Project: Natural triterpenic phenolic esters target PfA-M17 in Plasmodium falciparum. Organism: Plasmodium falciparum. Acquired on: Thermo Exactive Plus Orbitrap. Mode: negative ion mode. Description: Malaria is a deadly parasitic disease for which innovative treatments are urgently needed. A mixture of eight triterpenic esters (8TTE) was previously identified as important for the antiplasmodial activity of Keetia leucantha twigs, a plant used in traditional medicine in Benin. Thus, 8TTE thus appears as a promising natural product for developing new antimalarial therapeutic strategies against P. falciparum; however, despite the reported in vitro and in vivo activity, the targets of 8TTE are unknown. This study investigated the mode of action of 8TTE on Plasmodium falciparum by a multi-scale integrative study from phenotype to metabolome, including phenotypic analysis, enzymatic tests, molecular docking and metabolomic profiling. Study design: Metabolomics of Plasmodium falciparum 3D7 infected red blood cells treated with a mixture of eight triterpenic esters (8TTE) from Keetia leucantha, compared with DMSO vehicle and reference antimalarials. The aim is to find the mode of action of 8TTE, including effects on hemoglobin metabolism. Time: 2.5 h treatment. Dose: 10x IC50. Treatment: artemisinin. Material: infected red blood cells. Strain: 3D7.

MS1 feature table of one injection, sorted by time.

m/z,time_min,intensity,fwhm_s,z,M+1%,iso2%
373.308,20.80,1.1e6,6,-,-,-
321.232,20.80,8.1e5,4,-,-,-
449.303,20.81,2.3e6,5,1,26,-
357.313,20.81,1.6e6,6,1,20,-
447.308,20.81,1.3e6,9,-,-,-
403.297,20.81,1.2e6,8,1,23,-
322.239,20.81,1.2e6,11,1,20,-
834.530,20.81,1.1e6,62,-,-,-
417.334,20.81,9.3e5,6,1,21,-
293.188,20.81,6.1e5,5,-,-,-
439.318,20.82,3.7e6,7,1,24,-
413.375,20.82,9.0e5,10,1,29,-
493.365,20.82,7.7e5,20,1,28,-
473.324,20.82,7.5e5,6,-,-,-
380.281,20.82,7.5e5,10,1,25,-
389.292,20.82,5.3e5,8,-,-,-
250.153,20.82,5.1e5,8,-,-,-
498.428,20.82,4.8e5,20,-,-,-
373.263,20.83,7.4e5,8,-,-,-
470.360,20.83,4.8e5,14,-,-,-
445.308,20.85,1.4e6,6,1,26,-
455.350,20.85,1.1e6,12,1,27,-
414.287,20.85,7.5e5,16,1,23,-
359.256,20.86,4.3e6,6,1,21,-
481.329,20.86,2.4e6,6,1,28,-
392.245,20.86,6.5e5,6,-,-,-
269.224,20.87,4.7e6,10,1,16,-
469.329,20.87,1.7e6,13,1,26,-
264.197,20.87,1.3e6,21,1,18,-
456.345,20.87,7.1e5,7,-,-,-
481.365,20.87,5.6e5,10,-,-,-
331.241,20.87,4.8e5,11,-,-,-
412.271,20.88,3.9e6,5,1,23,-
352.250,20.88,1.9e6,14,1,21,-
404.269,20.88,9.7e5,5,-,-,-
432.385,20.90,1.9e6,6,1,31,-
407.329,20.90,1.8e6,8,1,28,-
451.319,20.90,1.4e6,21,1,30,-
390.266,20.91,1.7e6,5,1,22,-
482.361,20.91,7.3e5,10,1,30,-
363.266,20.91,6.2e5,11,-,-,-
453.334,20.92,2.8e6,7,1,25,-
342.265,20.94,2.7e6,5,1,18,-
443.305,20.94,1.2e6,7,1,33,23
468.334,20.94,6.4e5,6,-,-,-
343.241,20.94,5.6e5,6,-,-,-
429.334,20.95,3.0e6,6,1,25,7
443.386,20.95,2.5e6,5,1,29,-
483.381,20.95,1.4e6,5,1,23,-
430.282,20.96,2.7e6,5,1,24,-
623.512,20.96,1.2e6,4,1,37,-
431.313,20.96,7.8e5,6,-,-,-
347.271,20.96,5.7e5,6,-,-,-
568.434,20.97,1.5e6,5,1,32,-
391.274,20.97,7.1e5,5,-,-,-
835.534,20.97,6.1e5,43,1,29,-
459.308,20.97,5.9e5,5,1,31,-
258.208,20.98,1.9e6,5,1,18,-
435.287,20.98,9.1e5,6,1,30,-
713.580,20.99,2.2e6,4,1,43,10
262.181,21.00,7.6e5,6,-,-,-
376.263,21.00,6.6e5,5,-,-,-
250.145,21.00,6.0e5,5,-,-,-
626.512,21.01,1.8e6,5,1,33,-
477.317,21.01,1.3e6,6,1,21,-
477.334,21.01,7.1e5,7,1,27,-
476.320,21.01,6.9e5,6,-,-,-
334.239,21.01,2.9e6,6,1,20,-
357.276,21.01,1.5e6,7,1,21,-
432.313,21.01,1.2e6,5,-,-,-
743.591,21.01,1.1e6,4,1,47,-
407.269,21.01,8.5e5,5,-,-,-
656.523,21.02,1.7e6,4,1,40,-
325.185,21.02,1.4e6,6,1,19,-
499.376,21.02,7.6e5,8,-,-,-
449.339,21.02,6.8e5,15,-,-,-
461.324,21.02,6.5e5,8,1,28,-
265.181,21.02,6.4e5,5,-,-,-
345.245,21.02,6.2e5,3,-,-,-
512.444,21.02,6.2e5,23,1,25,-
640.528,21.02,4.7e5,6,-,-,-
836.721,21.02,4.7e5,5,1,52,-
346.241,21.03,3.8e6,5,1,18,7
390.248,21.03,1.7e6,5,1,14,-
569.454,21.03,8.4e5,4,1,33,-
389.252,21.03,8.2e5,6,-,-,-
401.338,21.03,7.4e5,7,1,23,-
579.475,21.04,8.1e5,25,1,33,-
528.475,21.05,6.7e5,6,1,29,-
414.334,21.05,6.4e5,6,1,23,-
465.334,21.06,4.6e6,6,1,29,4
622.517,21.06,5.3e5,7,1,39,-
269.224,21.07,1.2e6,5,1,18,-
343.297,21.08,1.2e6,5,1,21,-
468.381,21.08,6.1e5,8,1,29,-
496.376,21.08,5.0e5,8,1,34,-
324.255,21.09,7.0e5,8,1,21,-
291.197,21.09,4.8e5,6,-,-,-
488.408,21.10,1.5e6,7,1,29,-
464.363,21.10,1.3e6,6,1,24,27
